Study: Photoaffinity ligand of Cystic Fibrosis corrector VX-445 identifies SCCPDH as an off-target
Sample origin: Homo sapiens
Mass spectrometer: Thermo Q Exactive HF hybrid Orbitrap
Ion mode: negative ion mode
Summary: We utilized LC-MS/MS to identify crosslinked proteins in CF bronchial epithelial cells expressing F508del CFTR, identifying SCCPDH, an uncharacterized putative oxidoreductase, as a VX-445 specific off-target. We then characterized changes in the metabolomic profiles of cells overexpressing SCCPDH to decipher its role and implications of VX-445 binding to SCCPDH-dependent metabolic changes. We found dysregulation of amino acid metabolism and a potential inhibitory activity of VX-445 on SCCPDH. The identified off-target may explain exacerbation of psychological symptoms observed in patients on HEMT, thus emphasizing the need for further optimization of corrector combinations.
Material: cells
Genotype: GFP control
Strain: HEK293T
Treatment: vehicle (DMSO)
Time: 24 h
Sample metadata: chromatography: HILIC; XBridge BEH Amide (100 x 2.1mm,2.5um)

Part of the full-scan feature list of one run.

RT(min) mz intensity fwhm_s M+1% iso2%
1.48 481.013 4.9e4 5 - -
1.48 445.032 4.8e4 4 - -
1.48 495.029 3.8e4 5 - -
1.48 459.011 3.8e4 4 - -
1.48 513.019 3.4e4 6 - -
1.48 491.017 3.4e4 4 - -
1.48 477.038 3.3e4 4 - -
1.48 526.352 3.3e4 3 - -
1.48 466.997 3.1e4 5 - -
1.48 443.016 2.8e4 5 - -
1.48 545.025 2.7e4 8 - -
1.48 285.126 2.7e4 4 - -
1.48 747.568 2.5e4 4 - -
1.48 480.309 2.4e4 3 - -
1.48 568.326 2.3e4 3 - -
1.48 493.013 2.3e4 20 - -
1.48 577.032 2.3e4 17 - -
1.48 504.274 2.2e4 3 - -
1.48 137.024 1.9e5 11 9 -
1.48 224.803 1.5e5 3 - -
1.48 93.035 7.3e4 10 - -
1.48 241.072 6.7e4 4 29 -
1.48 478.258 5.8e4 4 - -
1.48 185.027 4.2e4 4 - -
1.48 434.991 3.1e4 4 - -
1.48 318.737 2.9e4 2 - -
1.48 397.013 2.9e4 7 - -
1.48 527.035 2.8e4 5 - -
1.48 412.989 2.6e4 4 - -
1.48 452.278 2.4e4 3 - -
1.48 526.315 2.4e4 3 - -
1.48 473.026 2.3e4 4 - -
1.49 159.066 1.7e5 6 - -
1.49 226.801 8.0e4 3 - -
1.49 367.003 7.9e4 4 - -
1.49 417.000 6.3e4 4 - -
1.49 384.994 5.7e4 4 - -
1.49 524.299 5.5e4 3 29 -
1.49 115.076 4.8e4 4 - -
1.49 427.004 3.6e4 3 - -
1.49 444.995 3.3e4 4 - -
1.49 228.798 2.9e4 2 - -
1.49 409.014 2.9e4 4 - -
1.49 379.004 2.7e4 4 - -
1.49 173.046 2.5e4 3 - -
1.49 399.010 9.8e4 4 - -
1.49 381.019 6.6e4 4 - -
1.49 394.999 4.2e4 4 - -
1.49 199.007 3.7e4 4 - -
1.49 377.008 3.0e4 4 - -
1.49 429.000 2.5e4 7 - -
1.49 411.010 2.5e4 20 - -
1.49 123.901 2.4e4 4 - -
1.49 330.986 2.2e4 3 - -
1.49 334.997 4.9e4 7 - -
1.49 220.988 2.6e4 4 - -
1.50 126.904 1.6e5 8 - -
1.50 599.321 1.1e5 4 37 -
1.50 307.112 7.2e4 4 25 -
1.50 349.013 6.4e4 7 - -
1.50 115.039 5.5e4 7 - -
1.50 171.011 4.7e4 4 - -
1.50 362.993 3.7e4 3 - -
1.50 299.016 3.3e4 15 - -
1.50 382.999 3.0e4 4 - -
1.50 127.000 2.9e4 10 - -
1.50 363.029 2.8e4 5 - -
1.50 252.994 2.8e4 9 - -
1.50 302.991 2.8e4 9 - -
1.50 365.008 2.8e4 3 - -
1.50 395.035 2.5e4 8 - -
1.51 597.305 3.5e4 4 - -
1.51 173.926 2.6e4 11 - -
1.53 201.076 6.5e4 19 - -
1.54 121.029 3.9e4 12 - -
1.54 106.041 6.0e4 1 - -
1.56 99.926 2.3e4 20 - -
1.56 162.838 7.9e4 5 - -
1.56 145.086 2.9e4 14 - -
1.56 240.911 2.3e4 8 - -
1.56 160.841 7.8e4 6 - -
1.57 164.835 2.2e4 6 - -
1.58 165.019 1.1e5 12 - -
1.59 145.050 1.9e5 7 6 -
1.59 143.071 8.1e4 7 - -
1.59 136.862 3.4e4 8 - -
1.60 101.060 2.2e4 8 - -
1.60 106.041 6.1e4 2 - -
1.61 157.050 3.0e4 6 - -
1.62 106.041 6.5e4 2 - -
1.66 529.030 2.4e4 17 - -
1.66 117.055 2.0e5 4 6 -
1.66 241.989 3.2e4 4 - -
1.67 262.995 2.5e4 15 - -
1.67 101.024 1.5e5 4 - -
1.67 743.544 2.6e4 7 - -
1.67 131.071 2.1e5 8 8 -
1.67 397.030 2.2e4 28 - -
1.68 355.020 6.1e4 28 - -
1.68 324.993 2.2e4 10 - -
1.68 186.998 3.4e4 43 - -
1.68 831.597 2.9e4 9 - -
1.69 487.020 3.3e4 25 - -
1.69 798.610 2.5e4 10 - -
1.70 245.103 1.5e5 6 - -
1.70 164.035 5.8e4 5 - -
1.70 467.013 2.4e4 29 - -
1.70 109.040 2.3e4 14 - -
1.70 106.040 2.2e5 1 - -
1.70 165.055 2.7e4 5 - -
1.71 259.001 6.6e4 25 - -
1.71 830.594 5.4e4 10 - -
1.71 337.029 3.8e4 22 - -
1.71 804.578 1.6e5 12 45 14
1.71 716.525 6.6e4 6 - -
1.71 742.541 5.8e4 7 - -
1.71 700.530 3.3e4 7 50 -
1.71 185.962 3.0e4 3 - -
1.72 71.014 2.9e4 7 - -
1.72 321.018 2.6e4 29 - -
1.72 204.989 2.5e4 39 - -
1.72 417.017 2.4e4 14 - -
1.72 73.029 1.0e5 3 - -
1.72 273.017 5.0e4 22 - -
1.72 469.029 3.6e4 27 - -
1.72 744.557 3.3e4 6 49 -
1.72 223.020 2.6e4 12 - -
1.73 106.040 1.0e5 2 - -
1.73 305.023 3.9e4 21 - -
1.73 717.528 2.7e4 6 - -
1.73 172.097 3.3e4 5 - -
1.73 790.598 3.1e4 12 - -
1.73 212.998 2.6e4 10 - -
1.74 351.008 4.5e4 41 - -
1.74 215.092 3.4e4 6 - -
1.74 144.923 3.1e4 19 - -
1.74 353.004 2.9e4 45 - -
1.74 391.289 2.5e4 3 - -
1.75 231.081 8.4e4 4 - -
1.75 125.060 3.7e4 5 - -
1.75 219.087 2.4e4 5 - -
1.75 551.033 2.3e4 35 - -
1.75 373.010 5.7e4 32 - -
1.75 243.078 4.1e4 8 - -
1.75 87.045 4.1e4 5 - -
1.75 243.087 3.3e4 5 - -
1.75 95.025 2.9e4 11 - -
1.75 369.035 2.8e4 20 - -
1.76 323.107 3.4e4 4 - -
1.76 231.087 3.3e4 5 - -
1.76 152.986 2.7e4 7 - -
1.76 187.061 1.5e5 6 - -
1.76 477.018 2.3e4 24 - -
1.77 83.025 1.9e5 4 - -
1.77 129.018 7.7e4 7 - -
1.77 145.051 5.2e4 5 - -
1.77 317.007 5.1e4 9 - -
1.77 199.006 3.7e4 4 - -
1.77 232.932 3.7e4 8 - -
1.77 336.993 3.4e4 32 - -
1.77 229.071 3.4e4 6 - -
1.77 447.027 3.1e4 22 - -
1.77 229.134 2.3e4 6 - -
1.77 561.019 2.2e4 20 - -
1.78 171.011 8.6e4 4 - -
1.78 146.057 6.9e4 5 - -
1.78 99.045 3.4e4 4 - -
1.78 782.640 3.1e4 5 - -
1.78 391.024 2.8e4 5 - -
1.78 519.026 2.8e4 32 - -
1.78 274.996 2.7e4 28 - -
1.78 413.005 2.6e4 29 - -
1.78 221.004 2.6e4 17 - -
1.78 220.987 2.5e4 5 - -
1.78 559.041 2.4e4 22 - -
1.78 292.102 2.4e4 4 - -
1.78 469.012 2.3e4 4 - -
1.78 427.021 2.3e4 10 - -
1.78 490.188 1.8e5 3 - -
1.78 553.213 9.7e4 4 31 -
1.78 115.003 7.6e4 6 - -
1.78 187.941 7.6e4 9 - -
1.78 345.018 7.5e4 5 - -
1.78 197.093 4.0e4 4 - -
1.78 283.067 3.6e4 6 - -
1.78 273.098 3.4e4 5 - -
1.78 211.105 3.1e4 4 - -
1.78 298.996 2.6e4 20 - -
1.78 501.036 2.6e4 20 - -
1.78 127.039 2.4e4 4 - -
1.78 427.004 2.4e4 8 - -
1.78 304.987 2.3e4 16 - -
1.78 96.960 2.3e4 5 - -
1.78 503.194 7.8e4 4 30 -
1.78 252.994 3.3e4 15 - -
1.78 561.037 2.6e4 4 - -
1.78 514.180 2.4e4 5 - -
1.78 445.012 2.3e4 36 - -
1.79 82.954 7.9e4 5 - -
1.79 267.010 5.0e4 7 - -
1.79 391.001 4.0e4 46 - -
1.79 235.003 3.5e4 8 - -
1.79 331.022 3.4e4 7 - -
1.79 748.570 3.3e4 4 - -
1.79 308.089 3.2e4 5 - -
1.79 552.273 2.6e4 3 - -
1.79 190.993 2.5e4 39 - -
1.79 136.964 2.3e4 8 - -
1.79 249.019 2.2e4 9 - -
1.79 575.016 2.2e4 16 - -
1.79 281.070 1.0e5 5 - -
1.79 313.081 7.6e4 7 - -
1.79 202.087 6.3e4 4 - -
1.79 267.075 4.6e4 6 - -
1.79 526.165 4.3e4 3 - -
1.79 299.016 3.9e4 6 - -
1.79 432.027 3.5e4 4 - -
1.79 180.991 2.7e4 4 - -
1.79 475.022 2.4e4 20 - -
1.79 309.108 2.3e4 4 - -
1.80 513.176 9.4e4 4 - -
1.80 506.289 8.6e4 3 25 -
1.80 170.987 5.8e4 51 - -
1.80 84.951 3.4e4 4 - -
1.80 759.278 3.3e4 3 45 -
1.80 528.273 3.2e4 4 - -
1.80 791.216 2.8e4 3 - -
1.80 439.002 2.4e4 16 - -
1.80 285.000 5.6e4 6 - -
1.80 116.995 3.8e4 27 - -
1.80 302.991 2.9e4 7 - -
1.80 379.003 2.5e4 6 - -
1.80 202.997 2.5e4 5 - -
1.81 747.568 6.8e4 5 - -
1.81 136.862 3.2e4 2 - -
1.81 153.981 2.7e4 6 - -
1.81 449.023 2.7e4 24 - -
1.81 343.070 2.5e4 4 - -
1.81 386.990 2.4e4 29 - -
1.81 180.033 4.4e4 4 - -
1.81 375.156 3.6e4 6 - -
1.81 171.066 2.2e4 2 - -
1.81 453.018 2.9e4 4 - -
1.81 202.993 2.8e4 28 - -
1.82 438.167 6.9e4 4 24 -
1.82 134.865 6.2e4 25 - -
1.82 563.016 2.8e4 11 - -
1.82 204.981 3.0e4 10 - -
1.82 395.035 2.2e4 14 - -
1.83 132.867 1.6e5 20 - -
1.83 286.996 3.1e4 51 - -
1.84 354.052 6.4e4 12 - -
1.84 134.864 9.0e4 29 - -
1.84 136.862 4.6e4 7 - -
1.84 170.045 2.3e4 3 - -
1.85 74.025 3.1e4 4 - -
1.86 249.134 2.9e4 4 - -
1.87 106.040 6.7e4 2 - -
1.87 162.838 4.5e4 3 - -
1.87 197.043 2.3e4 4 - -
1.88 144.066 5.4e4 4 - -
1.88 160.841 4.4e4 3 - -
1.88 342.088 4.1e4 9 - -
1.89 187.860 1.2e5 2 - -
1.89 197.807 7.9e4 2 - -
1.89 189.858 7.4e4 2 - -
1.89 195.810 6.2e4 2 - -
1.89 173.045 4.2e4 4 - -
1.89 199.805 3.8e4 3 - -
1.89 141.867 4.1e4 2 - -
1.89 143.864 2.5e4 2 - -
1.91 245.903 2.7e4 1 - -
1.92 201.996 3.5e4 5 - -
1.92 106.041 1.4e5 1 - -
1.92 158.081 1.6e5 2 - -
1.93 119.023 4.2e4 5 - -
1.93 116.071 2.6e4 5 - -
1.94 99.009 9.5e4 4 - -
1.94 178.050 8.6e4 5 - -
1.94 233.934 5.3e4 5 - -
1.94 216.944 4.5e4 6 - -
1.94 438.026 3.0e4 9 - -
1.94 236.093 8.0e4 8 - -
1.94 136.862 3.4e4 2 - -
1.94 241.905 2.3e4 7 - -
1.95 243.892 3.6e4 2 - -
1.95 112.971 2.5e4 9 - -
1.95 171.066 7.9e4 4 - -
1.95 298.930 4.7e4 5 - -
1.95 195.953 6.9e4 9 - -
1.96 245.903 1.1e5 4 - -
1.96 127.076 2.5e4 6 - -
1.96 159.886 6.3e4 9 - -
1.96 185.006 2.4e4 6 - -
1.96 565.012 2.4e4 29 - -
1.97 248.922 1.2e5 12 - -
1.97 165.019 7.4e4 4 - -
1.97 243.906 4.3e4 9 - -
1.97 161.913 1.2e5 8 - -
1.97 316.921 3.0e4 11 - -
1.98 244.903 2.8e4 9 - -
1.98 106.040 1.1e5 1 - -
1.98 115.920 4.0e4 11 - -
1.98 748.571 2.4e4 7 - -
1.99 231.943 4.6e4 11 - -
1.99 249.849 2.5e4 9 - -
1.99 137.035 1.4e5 8 - -
1.99 249.892 9.7e4 9 - -
1.99 186.905 3.3e4 8 - -
1.99 246.891 2.6e4 9 - -
1.99 466.997 2.6e4 3 - -
2.00 244.897 1.6e5 9 - -
2.00 246.895 1.1e5 9 - -
2.00 247.898 5.2e4 9 - -
2.00 248.893 5.1e4 7 - -
2.00 193.910 4.4e4 9 - -
2.00 149.912 4.3e4 10 - -
2.00 231.081 2.6e4 8 - -
2.00 197.906 4.7e4 8 - -
2.01 161.884 2.4e4 4 - -
2.02 93.046 7.8e4 8 - -
2.02 336.879 4.2e4 7 - -
2.02 213.916 8.3e4 10 - -
2.02 134.894 3.6e4 10 - -
2.02 124.983 2.5e4 9 - -
2.02 265.912 3.4e4 9 - -
2.02 209.949 3.4e4 8 - -
2.02 230.988 2.5e4 3 - -
2.04 243.893 3.3e4 3 - -
2.04 224.908 2.4e4 9 - -
2.04 310.967 4.3e4 7 - -
2.04 590.381 4.0e4 9 - -
2.05 497.168 6.8e4 20 29 -
2.05 333.092 4.1e4 16 - -
2.05 207.918 2.7e4 15 - -
2.06 216.877 1.6e5 14 - -
2.06 212.884 3.4e4 12 - -
2.06 308.966 2.7e4 6 - -
2.06 168.886 8.9e4 14 - -
2.07 122.893 1.0e5 14 - -
2.08 248.080 3.9e4 17 - -
2.08 124.890 2.9e4 9 - -
2.09 106.040 1.9e5 1 - -
2.09 186.897 2.9e4 8 - -
2.09 170.883 2.9e4 13 - -
2.09 215.056 4.5e4 6 - -
2.09 181.050 1.1e5 9 - -
2.11 187.860 8.8e4 4 - -
2.12 190.054 2.2e5 5 8 5
2.12 132.867 1.5e5 8 - -
2.12 141.867 4.3e4 4 - -
2.12 400.014 4.0e4 3 - -
2.12 143.864 2.3e4 4 - -
2.12 189.858 5.2e4 5 - -
2.12 398.014 2.4e4 3 - -
2.13 136.862 4.6e4 13 - -
2.13 199.805 3.0e4 5 - -
2.13 106.041 1.4e5 1 - -
2.13 188.092 1.1e5 6 11 -
2.13 303.081 5.0e4 3 - -
2.13 195.810 4.1e4 5 - -
2.13 88.040 3.6e4 5 - -
2.13 353.103 2.6e4 3 - -
2.14 307.096 3.0e4 3 - -
2.14 144.066 2.6e4 5 - -
2.14 437.214 9.7e4 3 19 -
2.14 197.807 5.5e4 5 - -
2.14 332.096 3.3e4 3 - -
2.14 152.116 2.8e4 5 - -
2.14 322.077 2.8e4 5 - -
2.15 103.040 1.3e5 8 - -
2.15 146.082 4.3e4 4 - -
2.15 160.935 4.4e4 18 - -
2.15 370.994 2.6e4 8 - -
2.16 286.091 5.9e4 5 - -
2.16 80.965 4.3e4 7 - -
2.16 318.028 2.3e4 8 - -
2.16 106.041 8.4e4 1 - -
2.16 445.200 2.9e4 3 - -
2.16 287.110 4.1e4 4 - -
2.16 334.109 2.2e4 4 - -
2.17 288.107 7.3e4 4 - -
2.17 243.103 6.1e4 5 - -
2.17 331.117 3.9e4 4 - -
2.18 332.114 5.4e4 5 - -
2.18 129.036 3.5e4 8 - -
2.18 217.050 5.0e4 6 - -
2.19 106.040 1.3e5 1 - -
2.20 135.010 9.6e4 4 - -
2.20 216.054 3.5e4 7 - -
2.20 87.009 5.2e4 6 - -
2.21 540.331 2.3e4 20 - -
2.22 245.029 2.3e4 9 - -
2.22 132.015 9.1e4 13 - -
2.22 98.061 3.9e4 8 - -
2.22 264.053 2.5e4 7 - -
2.23 176.038 2.2e5 8 - -
2.23 300.903 4.9e4 7 - -
2.23 302.901 3.3e4 6 - -
2.23 88.009 2.5e4 15 - -
